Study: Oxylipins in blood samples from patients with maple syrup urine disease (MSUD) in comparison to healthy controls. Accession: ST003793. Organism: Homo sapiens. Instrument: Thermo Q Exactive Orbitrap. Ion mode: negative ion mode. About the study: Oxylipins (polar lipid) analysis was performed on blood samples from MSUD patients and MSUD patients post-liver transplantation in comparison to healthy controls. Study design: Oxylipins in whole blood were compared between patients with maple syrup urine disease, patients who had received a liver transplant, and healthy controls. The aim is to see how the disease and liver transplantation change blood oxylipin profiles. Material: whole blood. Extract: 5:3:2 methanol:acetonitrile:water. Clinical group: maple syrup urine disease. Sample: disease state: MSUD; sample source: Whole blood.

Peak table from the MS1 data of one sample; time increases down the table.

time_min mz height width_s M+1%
0.87 689.997 1.1e5 2 -
0.87 162.956 1.1e5 3 -
0.87 177.039 1.1e5 3 -
0.88 368.009 4.8e5 13 -
0.88 217.029 4.7e5 4 -
0.88 229.012 4.0e5 9 -
0.88 166.050 2.5e5 11 -
0.88 273.073 2.4e5 10 -
0.88 671.084 2.4e5 3 -
0.88 110.023 1.8e5 17 -
0.88 222.030 1.6e5 2 -
0.88 211.001 1.6e5 22 -
0.88 118.050 1.5e5 16 -
0.88 198.040 1.3e5 1 -
0.88 400.886 8.6e4 4 -
0.88 417.928 2.4e5 5 -
0.88 348.998 2.3e5 16 -
0.88 351.021 2.1e5 7 -
0.88 420.974 1.9e5 6 -
0.88 135.894 1.6e5 6 -
0.88 323.029 1.4e5 8 -
0.88 482.973 1.3e5 3 -
0.88 556.245 1.2e5 1 -
0.88 225.061 1.1e5 4 -
0.88 202.038 1.1e5 3 -
0.88 695.087 1.1e5 4 -
0.88 131.000 1.0e5 3 -
0.88 176.022 1.0e5 4 -
0.88 453.905 8.9e4 3 -
0.89 176.935 4.5e5 13 -
0.89 384.996 4.2e5 7 -
0.89 315.042 4.1e5 11 -
0.89 401.954 3.9e5 13 -
0.89 108.901 3.2e5 4 -
0.89 335.048 3.1e5 10 -
0.89 404.998 3.1e5 7 -
0.89 165.836 2.8e5 6 -
0.89 110.898 2.4e5 5 -
0.89 232.902 2.4e5 7 -
0.89 175.072 2.0e5 19 -
0.89 411.044 2.0e5 7 -
0.89 170.892 1.6e5 7 -
0.89 163.027 1.5e5 4 -
0.89 232.893 1.5e5 8 -
0.89 172.898 1.4e5 6 -
0.89 204.054 1.4e5 5 -
0.89 167.833 1.4e5 2 -
0.89 142.061 1.4e5 27 -
0.89 167.045 1.3e5 8 -
0.89 403.950 1.3e5 10 -
0.89 151.070 1.3e5 26 -
0.89 636.086 1.3e5 10 -
0.89 214.048 1.2e5 3 -
0.89 461.082 1.1e5 4 -
0.89 437.930 1.1e5 3 -
0.89 445.979 1.1e5 2 -
0.89 380.016 1.0e5 4 -
0.89 419.925 9.6e4 3 -
0.89 354.061 5.3e5 32 -
0.89 389.051 4.6e5 11 -
0.89 108.019 4.4e5 22 -
0.89 163.839 3.5e5 4 -
0.89 354.994 3.5e5 13 -
0.89 692.042 3.2e5 9 -
0.89 479.930 2.2e5 7 -
0.89 172.027 2.1e5 5 -
0.89 385.957 2.1e5 4 -
0.89 369.983 2.0e5 13 -
0.89 218.997 1.9e5 4 -
0.89 379.972 1.9e5 7 -
0.89 467.001 1.6e5 7 -
0.89 213.088 1.5e5 19 -
0.89 212.060 1.2e5 5 -
0.89 742.069 1.1e5 17 -
0.89 406.962 1.0e5 5 -
0.89 406.995 9.9e4 2 -
0.89 277.033 9.5e4 4 -
0.89 362.929 9.2e4 7 -
0.90 194.946 4.5e5 10 -
0.90 155.045 3.4e5 13 -
0.90 170.901 3.4e5 6 -
0.90 144.065 3.3e5 4 -
0.90 463.955 2.9e5 10 -
0.90 356.992 2.3e5 17 -
0.90 504.166 2.3e5 2 -
0.90 156.924 2.2e5 11 -
0.90 343.973 2.0e5 6 -
0.90 186.078 1.9e5 20 -
0.90 639.131 1.7e5 8 -
0.90 149.034 1.5e5 12 -
0.90 458.949 1.3e5 7 -
0.90 158.924 1.3e5 11 -
0.90 230.070 1.0e5 7 -
0.90 136.890 4.4e5 7 -
0.90 261.038 2.4e5 9 -
0.90 162.841 1.6e5 5 -
0.90 156.915 1.1e5 3 -
0.90 256.015 9.8e4 6 -
0.91 164.839 1.3e5 5 -
0.91 195.113 1.0e5 3 -
0.91 156.077 9.5e4 2 -
0.91 203.067 8.5e4 2 -
0.91 114.018 2.8e5 24 -
0.91 154.918 2.6e5 17 -
0.91 497.045 2.3e5 21 -
0.91 217.065 2.2e5 3 -
0.91 683.991 2.1e5 13 -
0.91 588.075 1.8e5 17 -
0.91 195.088 1.6e5 14 -
0.91 417.022 1.5e5 17 -
0.91 363.055 1.5e5 13 -
0.91 154.897 1.5e5 8 -
0.91 194.056 1.4e5 11 -
0.91 566.051 1.4e5 8 -
0.91 149.054 1.1e5 5 -
0.91 496.044 1.0e5 5 -
0.91 594.878 1.0e5 3 -
0.92 113.034 5.0e5 21 -
0.92 197.807 4.4e5 6 -
0.92 195.810 3.7e5 6 -
0.92 199.804 2.1e5 6 -
0.92 151.061 2.0e5 21 -
0.92 205.072 2.0e5 8 -
0.92 249.010 1.2e5 2 -
0.92 228.089 1.2e5 9 -
0.92 240.099 9.5e4 17 -
0.92 139.061 8.9e4 11 -
0.92 158.045 8.4e4 3 -
0.92 223.083 8.4e4 3 -
0.93 178.061 3.2e5 12 -
0.93 201.077 2.0e5 11 -
0.93 173.046 1.7e5 12 -
0.93 190.061 1.2e5 7 -
0.93 156.056 1.0e5 19 -
0.93 263.115 1.0e5 13 -
0.93 199.062 9.8e4 5 -
0.93 346.126 7.3e4 4 -
0.93 166.061 5.1e5 17 -
0.93 131.035 4.9e5 20 -
0.93 133.051 4.6e5 19 -
0.93 177.077 4.3e5 20 -
0.93 189.077 4.2e5 18 -
0.93 133.039 4.0e5 21 -
0.93 149.046 4.0e5 18 -
0.93 193.072 2.9e5 8 -
0.93 187.062 2.7e5 8 -
0.93 146.035 2.6e5 8 -
0.93 116.024 2.5e5 22 -
0.93 150.030 2.5e5 9 -
0.93 174.066 2.4e5 21 -
0.93 202.073 2.2e5 6 -
0.93 207.088 2.1e5 17 -
0.93 182.056 1.7e5 8 -
0.93 176.046 1.6e5 5 -
0.93 196.072 1.6e5 10 -
0.93 245.104 1.4e5 21 -
0.93 208.072 1.3e5 20 -
0.93 170.056 1.3e5 10 -
0.93 142.040 1.3e5 14 -
0.93 167.056 1.2e5 7 -
0.93 231.089 1.2e5 18 -
0.93 230.104 1.2e5 20 -
0.93 232.084 1.2e5 5 -
0.93 108.055 1.1e5 27 -
0.93 259.120 1.0e5 23 -
0.93 142.065 9.9e4 3 -
0.93 246.100 9.1e4 7 -
0.93 183.066 8.2e4 3 -
0.93 162.030 8.1e4 2 -
0.94 118.040 5.3e5 19 -
0.94 151.050 5.3e5 27 -
0.94 159.067 5.1e5 20 -
0.94 164.046 5.1e5 10 -
0.94 137.034 5.0e5 19 -
0.94 147.066 4.7e5 20 -
0.94 152.045 4.6e5 9 -
0.94 119.024 3.8e5 9 -
0.94 160.051 3.8e5 8 -
0.94 157.051 3.7e5 6 -
0.94 171.067 3.6e5 21 -
0.94 135.055 3.3e5 27 -
0.94 126.030 2.9e5 21 -
0.94 123.019 2.8e5 20 -
0.94 161.046 2.8e5 8 -
0.94 146.071 2.8e5 21 -
0.94 112.039 2.8e5 63 -
0.94 138.030 2.7e5 8 -
0.94 144.056 2.6e5 21 -
0.94 141.029 2.3e5 9 -
0.94 137.045 2.1e5 8 -
0.94 219.088 2.0e5 12 -
0.94 216.089 1.8e5 8 -
0.94 217.072 1.3e5 4 -
0.94 198.078 1.2e5 5 -
0.94 220.084 1.1e5 4 -
0.94 172.051 1.0e5 4 -
0.94 104.024 9.9e4 2 -
0.94 214.083 8.8e4 3 -
0.94 228.099 8.6e4 5 -
0.94 158.071 8.4e4 2 -
0.94 329.030 1.9e5 21 -
0.94 384.912 1.1e5 23 -
0.95 194.936 2.0e5 10 -
0.95 196.894 1.8e5 24 -
0.95 298.087 1.2e5 2 -
0.95 411.030 1.2e5 11 -
0.95 198.917 1.1e5 7 -
0.95 126.018 8.6e4 7 -
0.95 612.999 8.5e4 5 -
0.95 188.057 8.1e4 2 -
0.95 340.993 3.8e5 18 -
0.95 216.928 3.3e5 11 -
0.95 157.061 2.7e5 28 -
0.95 445.006 2.4e5 13 -
0.95 609.954 2.4e5 21 -
0.95 442.017 2.3e5 21 -
0.95 117.050 1.9e5 2 -
0.95 162.077 1.4e5 10 -
0.95 204.077 1.4e5 21 -
0.95 190.073 1.4e5 20 -
0.95 579.027 1.3e5 25 -
0.95 441.961 1.3e5 24 -
0.95 168.040 1.2e5 7 -
0.95 436.955 1.0e5 18 -
0.95 199.097 1.0e5 3 -
0.95 189.863 9.8e4 8 -
0.95 204.089 9.3e4 5 -
0.95 331.995 7.1e4 2 -
0.96 216.919 3.1e5 23 -
0.96 200.093 8.5e4 4 -
0.96 308.978 4.4e5 22 -
0.96 369.022 3.9e5 20 -
0.96 128.958 2.2e5 22 -
0.96 688.997 1.6e5 20 -
0.96 194.927 1.3e5 31 -
0.96 188.865 1.2e5 8 -
0.96 154.974 1.1e5 61 -
0.96 303.003 1.0e5 3 -
0.96 631.937 9.9e4 4 -
0.96 495.043 8.4e4 2 -
0.97 429.011 2.3e5 21 -
0.97 172.097 1.1e5 6 -
0.98 190.987 1.5e5 8 -
0.98 117.045 1.0e5 4 -
0.98 412.138 8.8e4 2 -
0.98 187.072 1.6e5 27 -
0.98 252.988 1.2e5 8 -
0.98 344.012 1.1e5 2 -
0.98 294.146 9.9e4 10 -
0.98 225.061 8.5e4 3 -
0.99 152.071 1.4e5 13 -
0.99 243.171 3.1e5 4 -
0.99 390.988 1.3e5 26 -
0.99 136.039 1.1e5 61 -
0.99 380.016 9.0e4 2 -
0.99 122.071 8.7e4 3 -
1.00 164.956 3.6e5 59 -
1.00 246.941 2.7e5 57 -
1.00 362.920 1.4e5 45 -
1.00 232.120 1.0e5 22 -
1.00 139.086 1.0e5 7 -
1.00 248.140 9.2e4 5 -
1.00 131.060 8.8e4 5 -
1.00 169.086 7.7e4 3 -
1.00 339.010 6.8e4 2 -
1.00 264.967 1.0e5 12 -
1.00 111.044 9.5e4 2 -
1.01 240.004 1.4e5 6 -
1.01 495.042 8.2e4 3 -
1.01 204.027 7.1e4 2 -
1.01 250.033 2.6e5 6 -
1.01 368.148 1.8e5 3 -
1.01 261.136 1.1e5 7 -
1.01 242.104 1.1e5 9 -
1.01 271.166 1.0e5 2 -
1.01 322.091 9.9e4 2 -
1.01 238.120 9.2e4 6 -
1.01 171.011 7.2e4 3 -
1.02 149.027 1.1e5 3 -
1.02 148.043 9.6e4 3 -
1.02 264.963 9.0e4 5 -
1.02 184.097 8.4e4 6 -
1.02 240.051 2.9e5 4 -
1.02 427.026 2.0e5 31 -
1.02 121.059 6.7e4 3 -
1.02 246.100 6.6e4 2 -
1.03 216.124 7.8e4 4 -
1.04 158.081 3.3e5 11 -
1.04 152.001 1.3e5 57 -
1.04 210.077 8.3e4 4 -
1.04 142.050 2.2e5 17 -
1.04 170.081 1.3e5 16 -
1.04 165.085 8.7e4 8 -
1.04 188.884 8.0e4 3 -
1.04 250.120 7.6e4 3 -
1.05 156.066 3.3e5 12 -
1.05 188.986 2.1e5 7 -
1.05 556.187 1.1e5 2 -
1.06 236.985 1.7e5 9 -
1.06 229.069 1.3e5 8 -
1.06 208.952 9.6e4 8 -
1.06 298.985 8.9e4 2 -
1.06 288.938 7.9e4 3 -
1.06 237.005 3.2e5 4 -
1.06 177.010 2.9e5 9 -
1.06 231.036 2.8e5 4 -
1.06 319.071 1.9e5 3 -
1.06 484.040 1.8e5 4 -
1.06 201.016 1.7e5 8 -
1.06 185.030 1.4e5 7 -
1.06 435.927 1.2e5 2 -
1.06 254.115 1.2e5 16 -
1.06 128.070 1.1e5 57 -
1.06 175.988 1.1e5 3 -
1.06 315.002 1.0e5 4 -
1.06 209.949 9.8e4 3 -
1.06 259.130 8.0e4 3 -
1.06 195.113 7.2e4 3 -
1.07 219.978 1.9e5 4 -
1.07 215.103 9.9e4 13 -
1.07 209.093 8.8e4 8 -
1.07 353.995 2.7e5 77 -
1.07 384.143 1.4e5 4 -
1.07 121.059 8.2e4 4 -
1.08 211.108 9.3e4 10 -
1.08 167.056 8.7e4 10 -
1.08 213.124 7.4e4 3 -
1.08 345.109 1.9e5 4 -
1.09 426.190 2.4e5 3 -
1.09 137.023 1.9e5 19 -
1.09 216.909 1.7e5 55 -
1.09 269.101 1.2e5 6 -
1.09 198.078 9.9e4 15 -
1.09 199.097 9.5e4 19 -
1.09 103.013 9.1e4 6 -
1.09 135.019 8.2e4 8 -
1.09 411.031 7.1e4 3 -
1.10 188.092 1.1e5 8 -
1.10 168.066 8.8e4 53 -
1.10 204.088 8.8e4 14 -
1.10 375.120 8.6e4 2 -
1.10 274.131 8.0e4 7 -
1.10 162.077 8.0e4 10 -
1.10 424.138 7.7e4 3 -
1.10 495.043 7.6e4 1 -
1.10 127.014 1.6e5 123 -
1.10 277.156 1.2e5 9 -
1.10 193.883 6.5e4 5 -
1.11 344.183 4.4e5 4 -
1.11 460.176 1.6e5 5 -
1.11 127.039 1.6e5 19 -
1.11 244.120 9.9e4 20 -
1.11 634.131 9.9e4 6 -
1.11 158.924 9.8e4 31 -
1.11 155.070 8.9e4 3 -
1.11 107.037 8.7e4 12 -
1.11 150.055 7.3e4 3 -
1.11 241.119 2.9e5 51 -
1.11 129.049 1.8e5 5 -
1.11 213.005 1.7e5 7 -
1.11 215.093 1.7e5 25 -
1.11 209.104 1.6e5 16 -
1.11 152.082 1.6e5 63 -
1.11 384.901 1.1e5 52 -
1.11 260.115 8.7e4 5 -
1.11 122.071 8.4e4 6 -
1.11 200.093 8.3e4 2 -
1.11 303.003 8.0e4 4 -
1.11 164.943 7.9e4 26 -
1.11 141.054 6.5e4 3 -
1.12 169.991 1.9e5 4 -
1.12 631.937 8.7e4 6 -
1.12 154.025 7.4e4 2 -
1.12 185.117 7.2e4 5 -
1.12 118.965 7.0e4 3 -
1.12 126.001 1.6e5 5 -
1.12 473.953 1.4e5 43 -
1.13 128.016 2.9e5 5 -
1.13 558.900 2.6e5 58 -
1.13 604.906 1.7e5 60 -
1.13 443.920 9.8e4 24 -
1.13 213.998 9.1e4 5 -
1.13 314.069 8.0e4 6 -
1.13 187.013 2.3e5 11 -
1.13 226.927 1.7e5 47 -
1.13 249.005 1.3e5 10 -
1.13 496.043 9.7e4 17 -
1.13 380.148 8.3e4 2 -
1.14 139.039 1.2e5 39 -
1.14 142.040 9.1e4 4 -
1.14 276.987 7.4e4 3 -
1.15 112.998 7.2e4 2 -
1.15 228.089 6.4e4 3 -
1.15 197.042 5.2e5 11 -
1.15 259.014 3.0e5 11 -
1.15 117.045 7.6e4 10 -
1.15 190.061 7.5e4 4 -
1.15 227.104 7.2e4 2 -
1.15 117.059 7.1e4 4 -
1.15 190.882 5.8e4 2 -
